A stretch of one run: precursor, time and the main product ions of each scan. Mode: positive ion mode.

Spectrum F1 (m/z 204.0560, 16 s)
strong (>30%): 102.0912 202.1799
medium (5-30%): 84.0813 85.0662 101.0089 103.0949 123.1171
weak (<5%): 81.0694 99.0454 102.0530 119.0207 128.1066 131.0191 143.0178 145.0519 146.1188 155.0178 156.9729 157.9764 161.0306 174.9863 204.0543

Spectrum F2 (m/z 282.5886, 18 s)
strong (>30%): 127.0385 143.0184 155.0195 161.0294 173.0287 183.0502 185.0292 203.0393
medium (5-30%): 85.0286 97.0287 98.9760 119.0183 129.0289 131.0192 138.0350 153.0389 167.0197 170.9960 174.0353 192.0550 221.0493 239.0620

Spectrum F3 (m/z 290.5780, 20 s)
strong (>30%): 98.9751 110.9751 119.0178 127.0395 128.0236 130.0489 146.0244 146.9958 149.0283 155.0284 158.9976 161.0276 164.0340 170.0339 170.9953 177.0074 189.0067 191.0381 200.0441 201.0054 219.0180 237.0276

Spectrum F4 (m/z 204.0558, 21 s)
strong (>30%): 102.0914 202.1799
medium (5-30%): 84.0810 85.0653 98.9738 103.0947 110.9755 123.1156 128.9847 193.0008
weak (<5%): 81.0692 101.0241 116.9853 128.1041 145.0513 146.1166 146.9959 149.0095 165.0107 174.9882 175.0293 177.0087

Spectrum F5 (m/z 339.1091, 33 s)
strong (>30%): 337.1046
medium (5-30%): 105.0325 112.9930 163.0702 195.0589 197.0757 215.0212 231.0146 251.0791 258.9602 339.1128
weak (<5%): 167.0683 174.9842 181.0450 187.0254 217.0382 219.0542 237.0576 267.0520 276.9740 290.8990 291.0608

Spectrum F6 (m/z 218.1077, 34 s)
strong (>30%): 105.0351 156.1397 179.0022 197.0105 215.0227 218.1075
medium (5-30%): 77.0401 95.0481 102.9687 106.0368 125.0588 137.0181 143.0379 152.9547 160.9902 161.9960 170.9659 174.9834 182.1550 198.9303 198.9944 207.0525

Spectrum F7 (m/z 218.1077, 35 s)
strong (>30%): 105.0351 156.1402 174.9845 197.0104 215.0238 218.1075
medium (5-30%): 56.9680 77.0398 95.0494 106.0453 112.9933 123.0205 145.0163 149.0103 152.9539 157.0878 160.9913 179.0018 182.1525 198.9958 200.1630 216.0247

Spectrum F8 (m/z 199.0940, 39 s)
strong (>30%): 174.9821 176.9802
medium (5-30%): 77.0395 81.0718 91.0535 95.0488 97.0078 105.0315 106.9906 109.0639 120.9576 125.0038 138.9624 140.9589 151.0426 156.9734 158.9696 168.9714 183.0292 187.0283 192.9811 194.9921

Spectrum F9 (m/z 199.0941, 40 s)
strong (>30%): 156.9729 174.9831 176.9796
medium (5-30%): 105.0338 106.9921 120.9534 125.0023 134.9405 138.9656 140.9592 158.9690 175.9798 192.9807 194.9919 197.0136
weak (<5%): 67.0561 84.9598 95.0476 107.0491 137.0312 147.0357 189.0411

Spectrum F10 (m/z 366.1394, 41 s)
strong (>30%): 233.0733 366.1394
medium (5-30%): 138.0282 147.0339 205.0394 207.0618 221.0779 243.1000

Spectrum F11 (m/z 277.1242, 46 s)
strong (>30%): 234.9514 252.9617
medium (5-30%): 189.0454 198.9280 203.0591 207.0545 216.9409 235.9512 236.9491 259.1157 277.1262
weak (<5%): 105.0326 163.0280 185.0451 191.0591 205.0388 215.0229 215.0560 219.0546 229.0017 233.0692 253.9654

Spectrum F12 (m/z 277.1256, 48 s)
strong (>30%): 234.9518 252.9618 259.1140
medium (5-30%): 189.0425 198.9312 207.0539 216.9410 235.9509 236.9522 275.1082 277.1230
weak (<5%): 95.0513 112.9907 141.0214 152.9527 171.0321 197.0137 203.0231 205.0403 215.0612 217.9403 247.0127

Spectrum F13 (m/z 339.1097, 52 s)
strong (>30%): 337.1045
medium (5-30%): 105.0321 157.0853 163.0770 224.0001 239.0229 242.0094 245.0351 257.0331 258.9636 275.0418 308.9062
weak (<5%): 137.0589 183.1003 187.9824 197.0515 198.9966 209.0137 213.0409 269.9194 294.9185 339.1096

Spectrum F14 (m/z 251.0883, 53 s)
strong (>30%): 234.9517
medium (5-30%): 174.9854 198.9320 215.0227 216.9411
weak (<5%): 145.0145 147.0461 151.0363 151.0766 161.0491 165.0515 170.0572 170.9624 187.0571 196.0032 197.0084 201.0428 203.0240 207.0543 223.0185 223.9978 231.0456

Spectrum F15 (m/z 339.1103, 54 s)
strong (>30%): 337.1049
medium (5-30%): 163.0722 183.0997 223.9992 239.0232 242.0099 257.0325 258.0336 275.0433 285.0360 287.0463 339.1078
weak (<5%): 157.0835 198.9988 203.0522 205.9926 207.0611 213.0446 217.0431 227.0225 296.9150 308.9045

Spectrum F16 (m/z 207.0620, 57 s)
strong (>30%): 156.9749 174.9847 184.9694
medium (5-30%): 79.0555 84.9604 98.9876 105.0334 109.0653 118.0476 120.9539 122.9665 133.0269 138.9628 149.9979 155.0400 158.9933 161.0494 175.9849 176.9861 177.0427 179.0026 197.0089

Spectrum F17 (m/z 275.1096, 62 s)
strong (>30%): 234.9513 252.9622 275.1097
medium (5-30%): 198.9303 205.0391 216.9415 217.0735 235.9512 253.9608 259.1145
weak (<5%): 84.9598 118.0504 158.9269 159.0202 169.0164 181.0490 187.0243 203.0584 217.1037 231.0786 236.9504 258.9606

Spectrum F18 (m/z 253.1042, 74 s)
strong (>30%): 139.0386 234.9509
medium (5-30%): 123.0447 128.9858 146.9971 157.0190 167.0388 183.0329 185.0458 197.0129 198.9299 203.0573 209.0124 211.0296 215.0250 216.9402 221.0700 227.0236 229.0377 235.9498 236.9509
weak (<5%): 110.9746

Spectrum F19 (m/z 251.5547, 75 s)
strong (>30%): 139.0389 234.9511
medium (5-30%): 110.9758 123.0440 128.9863 140.0409 167.0372 183.0318 184.0035 185.0482 198.9301 202.0144 203.0584 209.0123 211.0258 215.0207 216.9394 227.0233 229.0381 236.9515 245.0331 247.0467

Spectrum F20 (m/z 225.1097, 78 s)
strong (>30%): 156.9747 174.9852 184.9684
medium (5-30%): 84.9595 91.0549 105.0337 120.9533 126.0539 138.9660 139.0076 158.9707 158.9921 166.9548 176.9799 179.0096 185.9698 193.0419 202.9722 203.0629 207.1000 215.0218 225.1119

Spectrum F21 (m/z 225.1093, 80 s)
strong (>30%): 126.0542 174.9841 184.9690
medium (5-30%): 84.9599 105.0318 122.9688 138.9633 140.9607 148.9442 156.9747 158.9903 166.9553 175.9862 176.9849 185.9703 200.9483 201.0426 202.9787 215.0234 225.1092
weak (<5%): 194.9871 203.0600

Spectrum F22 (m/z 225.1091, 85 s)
strong (>30%): 126.0548 174.9846 184.9690
medium (5-30%): 84.9596 103.0534 111.0347 131.0859 133.0308 138.9636 140.9788 151.0381 156.9718 175.9863 176.9799 181.0537 189.0459 197.0130 202.9787 217.0774 223.0946 225.1113

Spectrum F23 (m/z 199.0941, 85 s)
strong (>30%): 156.9740 174.9810 176.9789
medium (5-30%): 105.0402 106.9939 116.9768 120.9513 125.0001 138.9633 158.9705 170.9662 175.9704 177.9786 179.0000 192.9816 194.9900 197.0134
weak (<5%): 84.9590 150.9542 153.0567 157.0175

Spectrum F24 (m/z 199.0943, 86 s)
strong (>30%): 174.9824 176.9805
medium (5-30%): 84.9636 91.0543 95.0493 105.0391 106.9910 107.0510 120.9523 125.0000 138.9644 140.9584 152.9509 156.9711 158.9726 168.9675 175.9806 192.9870 194.9917
weak (<5%): 95.0877 150.9560 181.0877

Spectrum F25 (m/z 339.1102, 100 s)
strong (>30%): 337.1049
medium (5-30%): 105.0336 123.0451 139.0391 163.0757 174.9845 258.9653 263.0167 285.0393 295.9167 303.0460 308.9048 321.0591 339.1106
weak (<5%): 98.9745 165.0951 252.9774 290.8908 296.9160 312.9283 313.9285 331.2174

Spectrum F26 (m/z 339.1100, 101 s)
strong (>30%): 337.1057
medium (5-30%): 105.0333 139.0390 163.0768 258.9619 259.0492 279.0437 290.8972 296.9189 303.0469 308.9059 323.0399
weak (<5%): 169.0506 175.0275 181.0475 198.9974 277.0277 285.0325 295.9171 305.0442 313.9232 331.2152

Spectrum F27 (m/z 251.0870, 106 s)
strong (>30%): 234.9517
medium (5-30%): 174.9873 198.9293 216.9411
weak (<5%): 98.9771 135.0784 139.0370 151.0385 152.9530 156.9771 179.0040 184.9687 197.0121 199.9237 200.9455 201.0449 203.0585 227.0232 231.0520 235.9519 236.9520 248.9413

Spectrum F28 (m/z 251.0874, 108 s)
strong (>30%): 234.9513
medium (5-30%): 198.9293 216.9413 235.9534
weak (<5%): 84.9599 97.0286 105.0351 105.0701 134.9976 135.0447 141.0532 151.0406 159.0317 174.9842 178.9993 189.0528 197.0099 199.0287 200.9453 215.0217 217.0390 248.9436

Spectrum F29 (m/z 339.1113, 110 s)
strong (>30%): 337.1048
medium (5-30%): 105.0316 137.0623 217.0374 259.0524 261.0313 277.0320 305.0277 308.9108 323.0359 339.1078
weak (<5%): 163.0775 174.9885 215.0201 219.0917 235.0496 258.9633 263.0196 269.9178 279.0488 287.0258 290.8983

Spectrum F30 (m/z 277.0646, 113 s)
strong (>30%): 234.9512
medium (5-30%): 198.9315 216.9395 235.9509 236.9508 252.9620 253.9609
weak (<5%): 84.9602 105.0330 151.0401 152.9515 158.9255 170.9627 197.0135 199.9313 215.0224 217.0407 217.9411 219.0560 235.0462 241.0376 258.9643

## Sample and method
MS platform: impact
Sample: run type: blank; method: C18 RP-UHPLC, positive mode, Bruker Maxis Impact
Project: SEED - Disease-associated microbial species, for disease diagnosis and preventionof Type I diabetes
